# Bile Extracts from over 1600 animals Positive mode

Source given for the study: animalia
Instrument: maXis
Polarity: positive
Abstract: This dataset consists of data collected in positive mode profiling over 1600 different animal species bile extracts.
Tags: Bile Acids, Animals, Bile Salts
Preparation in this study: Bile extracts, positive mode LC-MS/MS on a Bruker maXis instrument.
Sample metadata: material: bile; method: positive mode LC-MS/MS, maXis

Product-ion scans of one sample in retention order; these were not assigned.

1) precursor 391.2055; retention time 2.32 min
MZ  abundance
377.1432  7
366.0477  6
300.1569  9
297.1485  7
248.1614  16
231.1458  9
230.1544  11
230.1310  11
212.1476  13
208.1126  19
207.1117  100
185.1338  6
171.1144  8
162.0857  14
149.0263  8
144.0701  6
129.1000  29
120.0804  20

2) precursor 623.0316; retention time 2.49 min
MZ  abundance
623.0303  95
558.0175  31
541.0083  11
540.0051  100
478.9885  7
477.9897  39
475.9930  18
457.9829  6
455.9883  18
415.9706  14
413.9737  13
395.9670  5
393.9694  19
353.9525  5
351.9579  9
331.9503  13
291.9374  6
289.9480  7

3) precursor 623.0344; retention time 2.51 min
MZ  abundance
623.0323  97
559.0175  5
558.0187  33
541.0098  12
540.0055  100
478.9915  6
477.9898  36
475.9930  26
457.9850  5
455.9872  21
415.9714  13
413.9753  16
393.9710  23
351.9604  11
331.9523  12
289.9401  8
287.9475  4
125.9913  5

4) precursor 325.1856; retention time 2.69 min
MZ  abundance
325.1872  5
307.1661  2
261.1671  3
249.1240  2
220.1428  2
195.1174  14
194.1160  100
183.0951  6
182.0918  56
181.0955  7
166.1239  21
152.1086  8
152.0834  4
138.1271  7
137.0810  2
136.0871  11
132.0771  35
124.1051  4

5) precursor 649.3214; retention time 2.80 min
MZ  abundance
603.2979  11
519.1961  13
518.2081  42
500.1903  28
431.1785  17
403.1761  22
385.1707  13
317.1532  13
316.1490  100
298.1383  39
288.1590  15
288.1329  12
271.1224  19
229.1184  21
203.0648  80
201.1230  44
175.0709  32
157.0587  21

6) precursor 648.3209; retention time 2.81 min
MZ  abundance
518.2037  20
500.1941  24
431.1729  13
403.1844  15
385.1740  25
369.1029  13
367.1589  12
317.1519  21
316.1479  100
298.1353  52
271.1295  23
270.1472  14
229.1152  22
203.0661  66
201.1228  56
183.1146  12
175.0708  27
157.0630  24

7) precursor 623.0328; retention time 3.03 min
MZ  abundance
623.0328  95
558.0170  35
541.0108  13
540.0051  100
478.9811  8
477.9889  40
475.9965  22
457.9841  8
455.9855  22
415.9734  14
413.9759  15
393.9709  23
373.9593  5
353.9557  5
351.9586  10
331.9526  14
289.9393  8
125.9921  6

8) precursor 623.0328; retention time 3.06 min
MZ  abundance
623.0332  86
559.0211  5
558.0184  33
541.0052  13
540.0062  100
478.9810  5
477.9906  40
475.9930  27
457.9739  7
455.9863  22
415.9722  15
413.9775  14
393.9697  28
353.9551  6
351.9594  11
331.9521  13
291.9399  5
289.9423  7

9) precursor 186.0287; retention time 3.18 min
MZ  abundance
171.0286  10
170.0353  14
169.0353  100
168.9902  15
168.0607  13
167.9718  7
167.0556  58
167.0017  11
164.9651  7
153.0213  9
152.0237  8
151.0250  36
150.9711  8
149.0379  9
133.0125  12
132.9941  9
132.9656  7
128.9555  7

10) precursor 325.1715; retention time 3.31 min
MZ  abundance
182.0827  12
166.0752  2
165.0758  11
164.0702  100
164.0261  5
137.0799  3
137.0640  3
137.0399  2
136.0743  46
126.0875  3

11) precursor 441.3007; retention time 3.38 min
MZ  abundance
439.2246  4
426.2558  4
406.9191  8
343.1366  4
294.1039  4
245.1872  5
245.1132  5
226.1253  4
203.0678  5
199.1782  5
197.1283  8
185.0754  4
184.0721  100
183.1165  5
175.1151  4
169.1321  24
125.0021  6
104.1073  14

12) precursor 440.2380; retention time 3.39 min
MZ  abundance
440.2415  10
438.2491  5
438.2051  9
422.2463  4
326.1346  6
322.1463  5
279.1116  6
248.1367  5
243.0846  5
217.1447  5
215.1195  15
199.1685  9
197.1286  5
185.0780  6
184.0707  100
164.0376  4
158.0908  7
104.1073  31

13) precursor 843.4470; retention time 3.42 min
MZ  abundance
843.4508  12
712.2955  4
500.3043  6
457.2303  5
429.2326  8
389.2284  6
388.2301  23
387.2216  100
370.2177  5
369.2112  27
369.1499  4
345.1444  8
344.1461  33
272.1540  5
256.1287  20
233.1476  12
215.1425  10
155.0851  8

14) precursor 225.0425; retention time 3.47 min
MZ  abundance
225.0413  100
215.0000  2
209.0158  4
208.0319  2
207.0323  12
207.0021  2
192.9815  3
191.0012  7
186.0672  1
185.0668  5
184.0145  1
167.0611  6
158.0605  1
153.0324  1
149.0232  1
140.0474  4
131.9652  1
97.0455  1

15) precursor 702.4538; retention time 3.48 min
MZ  abundance
489.3122  12
425.3151  28
376.2205  25
362.2051  12
327.2469  16
326.2390  65
312.2286  12
278.1464  27
277.1572  14
263.1361  27
228.1756  14
227.1728  100
215.1391  25
215.1163  12
199.1783  32
199.1426  16
187.1441  46
115.0860  20

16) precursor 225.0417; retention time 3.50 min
MZ  abundance
225.0424  100
210.9895  1
210.0169  2
209.0106  8
208.0364  2
207.0318  9
206.9572  1
198.9498  1
196.9808  1
194.0247  1
192.9727  2
191.9988  2
191.0017  8
185.0679  2
169.0342  1
169.0072  1
167.0669  1
151.0252  1

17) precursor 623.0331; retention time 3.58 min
MZ  abundance
623.0317  86
558.0197  36
541.0106  12
540.0063  100
477.9890  37
475.9949  22
457.9814  5
455.9883  17
415.9700  13
413.9771  16
393.9715  22
373.9583  5
353.9560  5
351.9592  8
331.9526  14
291.9391  5
290.9259  5
289.9398  8

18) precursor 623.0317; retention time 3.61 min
MZ  abundance
623.0322  93
558.0167  36
541.0078  15
540.0068  100
478.9944  5
477.9883  41
475.9945  25
457.9829  6
455.9879  23
415.9733  17
413.9748  17
395.9688  5
393.9689  26
373.9664  6
351.9640  10
331.9526  14
291.9411  6
289.9436  7

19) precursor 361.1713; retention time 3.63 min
MZ  abundance
361.1660  53
346.9541  16
344.9675  19
326.0107  7
233.0998  10
228.9484  7
218.1686  8
204.0631  100
185.1301  7
184.0638  11
168.0499  7
152.0584  10
148.0723  7
147.0780  8
139.1266  6
137.0365  12
129.1519  8
100.9830  7

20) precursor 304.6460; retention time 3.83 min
MZ  abundance
287.1165  36
269.1020  19
259.1224  8
258.0431  11
251.0888  9
247.0881  19
241.1036  11
240.0983  39
233.1086  8
229.0708  11
224.1013  10
216.9790  23
215.0884  9
190.9438  7
184.0739  100
149.0082  9
124.9998  11
104.1079  30

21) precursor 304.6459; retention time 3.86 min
MZ  abundance
287.1172  24
271.1248  14
270.1073  8
268.9767  8
247.0875  25
240.0984  29
228.9802  8
223.0876  8
216.9786  19
216.0846  9
215.0860  8
198.9687  11
184.0730  100
158.1114  11
135.0880  8
124.9983  10
109.1056  8
104.1076  22

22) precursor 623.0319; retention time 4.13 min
MZ  abundance
623.0323  88
558.0160  32
541.0081  12
540.0061  100
478.9852  6
477.9895  41
475.9926  23
457.9800  7
455.9886  22
415.9690  15
413.9740  15
395.9655  5
393.9724  24
353.9521  6
351.9583  10
331.9533  12
289.9437  7
287.9493  5

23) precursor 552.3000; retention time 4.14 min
MZ  abundance
552.3054  5
534.3260  6
534.2809  5
403.2396  11
402.2367  57
384.2318  14
384.1092  4
338.1256  5
277.1768  5
209.1268  4
199.1505  6
191.1539  4
184.0734  100
183.1088  4
162.0627  4
157.1037  4
137.0421  6
104.1083  12

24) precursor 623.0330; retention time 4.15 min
MZ  abundance
623.0317  90
558.0184  33
541.0118  11
540.0076  100
478.9857  6
477.9900  41
475.9935  25
457.9823  7
455.9873  21
415.9719  16
413.9756  16
393.9741  24
373.9637  7
353.9516  6
351.9614  9
331.9532  13
290.9272  5
289.9433  9

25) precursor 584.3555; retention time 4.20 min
MZ  abundance
584.3480  3
566.3563  4
557.9920  5
534.3024  6
504.2647  5
488.2664  4
486.2510  11
412.2914  5
412.2065  9
338.2568  4
337.2592  5
201.0985  3
185.0797  11
184.0728  100
171.1117  4
147.1143  4
124.9969  4
104.1063  17

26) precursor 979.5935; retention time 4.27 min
MZ  abundance
516.2964  7
499.2905  6
498.2864  21
482.2776  3
481.2798  12
480.2760  37
465.3014  6
464.2942  21
463.2689  28
462.2653  100
447.2917  8
446.2879  27
429.2834  3
428.2780  11
410.2686  6
338.2536  4
337.2503  14
335.2352  6

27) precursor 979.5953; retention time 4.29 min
MZ  abundance
516.2972  6
499.2919  5
498.2866  19
481.2779  9
480.2760  37
465.3015  9
464.2966  33
463.2693  30
462.2650  100
447.2917  8
446.2874  31
429.2786  3
428.2771  13
410.2681  7
353.2448  5
338.2526  5
337.2505  18
335.2348  7

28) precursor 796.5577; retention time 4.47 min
MZ  abundance
466.3142  8
449.3128  6
448.3028  19
431.2979  36
430.2924  100
429.2796  6
428.2783  10
413.2857  17
412.2832  77
401.2889  7
400.2826  20
356.2679  5
355.2596  17
338.2495  10
337.2488  36
335.2366  6
319.2357  7
158.0817  6

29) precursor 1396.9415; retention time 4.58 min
MZ  abundance
934.6357  2
933.6340  10
932.6307  33
931.6276  55
468.3212  5
467.3182  29
466.3146  100
449.3069  9
448.3037  32
431.2970  9
430.2937  32
413.2864  4
412.2827  15

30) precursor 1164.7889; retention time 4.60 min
MZ  abundance
933.6353  8
932.6315  23
931.6279  44
468.3198  6
467.3180  30
466.3145  100
449.3069  9
448.3046  30
431.2965  9
430.2938  32
413.2866  6
412.2826  17

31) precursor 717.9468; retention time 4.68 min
MZ  abundance
523.2760  7
522.2681  14
506.2659  5
505.2655  26
504.2620  91
488.2946  13
467.3198  7
466.3182  12
449.3063  5
448.3010  15
431.2996  17
430.2930  42
430.1979  5
413.2869  31
412.2825  100
338.2549  7
337.2526  29
319.2443  6

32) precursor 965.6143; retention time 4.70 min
MZ  abundance
488.2972  3
467.3187  6
466.3134  23
465.2851  5
464.2802  16
449.3068  6
448.3032  23
432.2996  3
431.2969  20
430.2928  65
414.2911  4
413.2863  29
412.2823  100
338.2541  5
337.2500  21
319.2403  3

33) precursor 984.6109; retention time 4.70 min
MZ  abundance
522.2816  3
520.2366  5
504.2709  3
489.3041  6
488.2948  22
467.3178  7
466.3139  28
449.3090  7
448.3037  18
432.3007  4
431.2987  19
430.2932  61
414.2903  5
413.2879  29
412.2827  100
338.2557  8
337.2504  21
319.2379  3

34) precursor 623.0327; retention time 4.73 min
MZ  abundance
623.0326  96
558.0159  27
541.0103  11
540.0054  100
478.9818  6
477.9900  37
475.9922  22
457.9825  7
455.9870  18
415.9723  14
413.9742  11
393.9677  23
353.9530  4
351.9633  8
349.9606  5
331.9534  10
291.9361  4
289.9426  5

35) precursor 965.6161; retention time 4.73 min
MZ  abundance
504.2664  17
502.3146  27
489.2985  10
488.2988  24
480.3252  11
466.3155  22
464.2827  12
462.3186  9
449.3056  8
448.3032  19
431.2870  17
430.2911  55
426.2996  11
414.2960  8
413.2838  29
412.2841  100
337.2518  24
319.2413  8

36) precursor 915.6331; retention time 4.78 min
MZ  abundance
467.3206  4
466.3149  17
449.3129  6
448.3065  15
433.3107  7
432.3081  27
431.2972  15
430.2930  56
416.3047  3
415.3004  20
414.2977  85
413.2845  29
412.2827  100
339.2644  4
338.2551  6
337.2512  23
319.2419  5
158.0805  3

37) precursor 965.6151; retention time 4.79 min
MZ  abundance
500.3017  8
488.2968  4
483.2969  4
482.2912  12
467.3165  6
466.3137  22
465.2839  22
464.2818  71
449.3081  7
448.3050  21
431.2978  17
430.2937  65
414.2948  8
413.2877  28
412.2825  100
338.2549  6
337.2506  19
319.2358  4

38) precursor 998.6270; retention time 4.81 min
MZ  abundance
602.2358  2
488.3006  4
471.2841  3
470.2875  13
468.3242  3
467.3196  11
466.3157  39
449.3067  11
448.3039  40
432.2996  4
431.2970  26
430.2928  77
414.2922  5
413.2873  31
412.2831  100
338.2556  4
337.2502  21
319.2402  2

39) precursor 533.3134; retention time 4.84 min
MZ  abundance
479.2820  12
461.2704  9
417.3361  9
400.3280  33
399.3228  100
382.3161  20
381.3127  70
363.3013  16
255.2107  9
253.1928  12
241.1964  6
227.1787  9
213.1648  13
199.1480  6
184.0725  33
159.1163  8
147.1172  6
145.1011  9

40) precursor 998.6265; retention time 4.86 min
MZ  abundance
518.3223  4
488.2922  3
479.2818  2
468.3233  3
467.3180  9
466.3145  34
449.3085  8
448.3028  29
432.3022  3
431.2992  21
430.2928  65
414.2911  4
413.2867  28
412.2824  100
399.3285  3
338.2571  6
337.2504  18
319.2412  4

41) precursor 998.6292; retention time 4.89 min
MZ  abundance
536.3298  4
519.3270  3
518.3237  15
488.2961  5
467.3181  12
466.3137  37
449.3065  8
448.3059  30
432.2975  4
431.2981  22
430.2936  77
414.2888  5
413.2867  24
412.2827  100
338.2585  5
337.2507  19
319.2384  3
184.0725  12

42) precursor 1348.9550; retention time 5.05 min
MZ  abundance
901.6436  4
900.6395  12
899.6364  21
452.3264  3
451.3228  21
450.3191  71
434.3152  4
433.3117  28
432.3092  100
416.3058  3
415.3018  17
414.2982  61

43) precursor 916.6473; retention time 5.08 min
MZ  abundance
472.3013  34
471.2910  12
470.2851  70
466.3173  12
450.3181  13
449.3097  6
448.3023  19
433.3092  6
432.3083  23
431.2982  19
430.2917  61
415.3031  17
414.2982  63
413.2813  31
412.2834  100
338.2529  7
337.2527  21
298.2738  8

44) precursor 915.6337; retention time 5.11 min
MZ  abundance
472.3023  6
470.2865  3
451.3232  13
450.3195  44
433.3125  9
432.3085  35
430.2946  5
416.3042  4
415.3019  27
414.2976  100
412.2832  6
339.2673  5

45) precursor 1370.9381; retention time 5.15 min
MZ  abundance
938.5908  9
937.5900  13
923.6225  5
922.6282  16
921.6224  28
900.6419  8
899.6403  6
474.3084  4
473.3069  29
472.3018  100
466.3198  4
452.3245  8
451.3225  40
450.3204  89
433.3144  12
432.3093  28
415.3022  14
414.2984  32

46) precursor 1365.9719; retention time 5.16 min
MZ  abundance
937.5862  6
921.6213  5
916.6475  5
915.6346  4
900.6406  7
899.6324  9
472.3032  16
467.3212  6
466.3156  18
452.3274  5
451.3231  30
450.3194  100
448.3028  6
433.3103  8
432.3099  29
430.2948  6
415.3017  8
414.2976  27

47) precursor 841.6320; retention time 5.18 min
MZ  abundance
472.3062  3
451.3260  4
450.3195  10
433.3124  4
432.3086  16
416.3073  5
415.3015  30
414.2990  100
393.3199  3
392.3139  6
374.3046  8
357.2966  13
356.2934  55
340.2708  5
339.2656  16
321.2556  6
215.1775  4

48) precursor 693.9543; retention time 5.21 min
MZ  abundance
507.2771  10
506.2767  28
489.2700  12
488.2692  45
472.3030  12
469.2901  7
451.3251  3
450.3195  9
433.3098  5
432.3064  20
416.2950  6
415.2974  33
414.2979  100
414.2005  4
340.2766  3
339.2658  11
215.1846  4
158.0821  3

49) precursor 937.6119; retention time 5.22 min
MZ  abundance
507.3239  3
491.3218  4
490.3195  29
489.3160  100
488.2951  37
485.3650  3
484.3624  6
473.3055  18
472.3021  69
471.3103  3
450.3212  9
433.3179  4
432.3117  16
431.3142  18
415.3024  12
414.3005  33
413.3002  23
412.2821  4

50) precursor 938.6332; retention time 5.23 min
MZ  abundance
507.3181  3
491.3228  5
490.3201  30
489.3164  100
488.2967  27
485.3690  2
474.3110  4
473.3058  21
472.3024  75
471.3078  4
450.3176  2
433.3163  3
432.3138  10
431.3091  6
416.3136  2
415.3033  9
414.3012  22
413.3028  10

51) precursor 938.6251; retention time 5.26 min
MZ  abundance
530.3472  2
506.2746  4
491.3072  3
490.3133  14
489.3093  62
488.2971  100
487.3166  5
486.3217  7
474.3015  3
473.3014  14
472.3003  52
433.2878  2
432.3089  3
415.3019  5
414.2970  12
413.2914  3
412.2850  3
412.2636  2

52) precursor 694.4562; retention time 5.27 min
MZ  abundance
507.2730  11
506.2766  33
490.2821  5
489.2709  13
488.2732  32
488.2335  15
473.3157  5
472.2938  11
469.2924  5
450.3201  10
433.3138  4
432.3115  15
416.2962  8
415.3049  38
414.3014  100
339.2688  13
321.2566  6
215.1705  5

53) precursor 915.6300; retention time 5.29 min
MZ  abundance
472.3000  7
466.3170  8
451.3156  7
450.3185  24
448.3080  8
433.3157  5
432.3083  29
431.2942  8
430.2910  26
416.2998  4
415.3008  23
414.2990  100
414.1902  3
413.2844  15
412.2832  51
339.2651  9
338.2542  4
337.2507  12

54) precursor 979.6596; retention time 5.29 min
MZ  abundance
532.3515  5
531.3477  29
530.3457  100
528.2654  6
495.2929  6
494.2759  13
472.3048  14
466.3043  4
455.3338  4
450.3325  5
450.3114  4
432.3115  10
430.2979  11
415.3029  11
414.2979  39
413.2903  6
412.2799  17
339.2618  5

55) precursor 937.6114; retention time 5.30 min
MZ  abundance
506.2814  4
490.2982  8
489.3028  31
488.2970  100
488.1921  5
487.3163  4
486.3130  12
473.3027  7
472.3027  24
466.3151  5
450.3152  4
432.3012  7
431.2958  5
416.3091  4
415.2991  18
414.2994  33
412.2803  4
339.2677  4

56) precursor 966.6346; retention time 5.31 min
MZ  abundance
466.3139  2
451.3253  4
450.3180  16
433.3135  8
432.3094  25
430.2980  2
416.3069  4
415.3013  31
414.2978  100
340.2694  2
339.2654  6

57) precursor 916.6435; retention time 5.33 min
MZ  abundance
472.3006  64
468.3111  5
466.3213  9
451.3247  6
450.3185  24
448.2982  7
433.3106  9
432.3082  32
431.2971  8
430.2955  26
416.3078  6
415.3031  29
414.2970  100
413.2871  18
412.2824  50
339.2560  6
337.2495  12
184.0723  9

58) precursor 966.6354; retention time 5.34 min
MZ  abundance
472.3017  3
451.3213  5
450.3174  18
433.3155  7
432.3089  29
416.3015  4
415.3010  30
414.2980  100
397.3048  2
383.3303  3
339.2652  7
321.2561  2

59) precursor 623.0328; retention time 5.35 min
MZ  abundance
623.0317  92
559.0221  5
558.0160  32
541.0095  16
540.0046  100
478.9876  6
477.9893  43
475.9954  22
457.9850  8
455.9868  21
415.9687  19
413.9746  16
393.9706  23
351.9568  9
331.9511  17
289.9412  7
287.9506  5
269.9383  5

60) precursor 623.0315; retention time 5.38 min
MZ  abundance
623.0337  92
558.0178  36
541.0074  13
540.0066  100
477.9885  39
475.9904  18
457.9787  7
455.9852  18
415.9711  13
413.9747  13
395.9671  5
393.9702  18
373.9622  5
351.9579  8
331.9524  10
291.9432  6
289.9422  7
269.9369  5

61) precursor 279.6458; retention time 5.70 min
MZ  abundance
277.2191  12
258.0427  17
241.1104  19
240.1004  100
228.9740  18
216.9810  35
216.9570  26
198.9632  26
184.0755  93
181.0253  24
159.1209  12
149.0174  22
135.1188  12
124.9946  25
113.9843  17
107.0866  22
104.1085  19
95.0443  12

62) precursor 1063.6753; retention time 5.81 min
MZ  abundance
1063.6750  11
568.3362  14
567.3271  18
566.3232  56
545.3413  30
544.3397  92
542.3225  20
521.3425  28
520.3362  81
519.3233  23
518.3230  78
507.2505  21
496.3365  16
483.2473  8
459.2458  29
184.0732  100
105.1074  8
104.1065  56

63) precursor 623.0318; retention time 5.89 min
MZ  abundance
623.0347  99
558.0209  36
541.0069  9
540.0026  100
478.9809  9
477.9829  37
475.9898  15
455.9775  23
415.9760  18
413.9792  22
395.9672  10
393.9698  28
353.9448  6
351.9616  16
331.9527  11
291.9363  9
290.9261  9
269.9312  7

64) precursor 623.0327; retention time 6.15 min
MZ  abundance
623.0303  100
558.0173  32
557.9383  6
541.0051  12
540.0045  94
539.8870  6
478.9908  7
477.9885  28
475.9936  26
455.9834  14
415.9697  15
413.9784  20
393.9701  26
351.9622  15
331.9576  9
289.9407  7
184.0742  6
125.9926  6

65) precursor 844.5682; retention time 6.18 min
MZ  abundance
545.3356  20
544.3358  30
534.3365  11
533.3347  23
532.3349  100
531.3719  9
530.3373  16
518.3152  13
486.2729  11
485.2657  26
474.2691  25
473.2564  83
472.2825  12
471.2871  25
459.2622  10
184.0756  14
105.1084  10
104.1067  87

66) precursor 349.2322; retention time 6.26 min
MZ  abundance
349.2296  100
347.2259  5
318.2603  6
264.2693  11
253.2040  6
247.1485  5
236.1360  7
233.1445  5
213.1603  6
213.0740  7
209.1086  10
184.0700  10
164.1134  6
147.1100  6
145.1035  8
140.0723  9
117.1023  6

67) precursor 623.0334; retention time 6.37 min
MZ  abundance
623.0303  93
558.0175  36
541.0121  14
540.0051  100
477.9866  39
475.9910  26
457.9934  6
455.9887  25
415.9720  17
413.9740  15
411.9784  6
393.9688  28
351.9602  11
349.2350  11
331.9526  14
291.9353  6
290.9269  6
184.0719  15

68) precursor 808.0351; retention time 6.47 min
MZ  abundance
548.3521  5
547.3557  29
547.2497  3
546.3546  100
546.2011  2
544.3375  2
525.3768  2
524.3709  7
488.2788  13
487.2805  40
341.3060  4
184.0733  20
146.9773  4
105.1168  5
104.1072  47

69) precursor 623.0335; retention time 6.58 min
MZ  abundance
623.0337  100
559.0203  8
558.0162  33
540.9942  8
540.0086  90
477.9838  39
475.9919  23
457.9825  11
455.9864  26
415.9650  14
413.9653  8
395.9660  7
393.9706  23
354.9434  7
351.9607  12
331.9517  10
329.9594  6
291.9392  7

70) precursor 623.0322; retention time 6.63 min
MZ  abundance
623.0290  86
558.0178  28
541.0087  14
540.0076  100
478.9890  6
477.9844  35
475.9961  28
457.9861  7
455.9844  21
415.9743  12
413.9748  12
395.9547  5
393.9681  21
373.9524  6
351.9539  10
331.9506  15
291.9359  7
289.9456  10

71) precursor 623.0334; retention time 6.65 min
MZ  abundance
623.0297  96
558.0164  38
541.0084  13
540.0060  100
478.9846  9
477.9882  35
475.9945  27
457.9827  8
455.9836  19
415.9724  16
413.9783  19
395.9632  7
393.9654  27
351.9564  7
331.9507  14
329.9533  9
289.9428  8
287.9521  7

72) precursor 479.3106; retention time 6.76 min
MZ  abundance
479.3109  100
477.3241  3
310.3045  4
308.3263  3
286.2355  2
253.1793  3
234.1352  2
193.1186  3
189.0855  2
185.1202  3
184.0708  9
181.1063  2
171.1306  2
155.0103  2
147.1184  3
142.0055  2
135.1144  2
125.0061  2

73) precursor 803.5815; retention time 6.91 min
MZ  abundance
495.3087  4
494.3455  13
494.2748  4
493.3220  27
473.3101  4
472.2977  4
469.3304  6
359.2496  6
358.2368  6
357.2394  10
357.1897  4
334.2394  9
333.2339  24
331.2327  7
321.1922  4
185.0788  7
184.0726  100
104.0996  6

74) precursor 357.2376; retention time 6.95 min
MZ  abundance
357.2369  100
355.2625  7
335.1850  7
317.1699  12
298.2510  8
229.1873  8
184.0720  9
183.1105  10
177.1511  9
176.1427  18
175.1489  17
169.0985  11
147.1135  8
133.1061  6
133.0666  13
129.0726  9
126.1345  6
105.0713  8
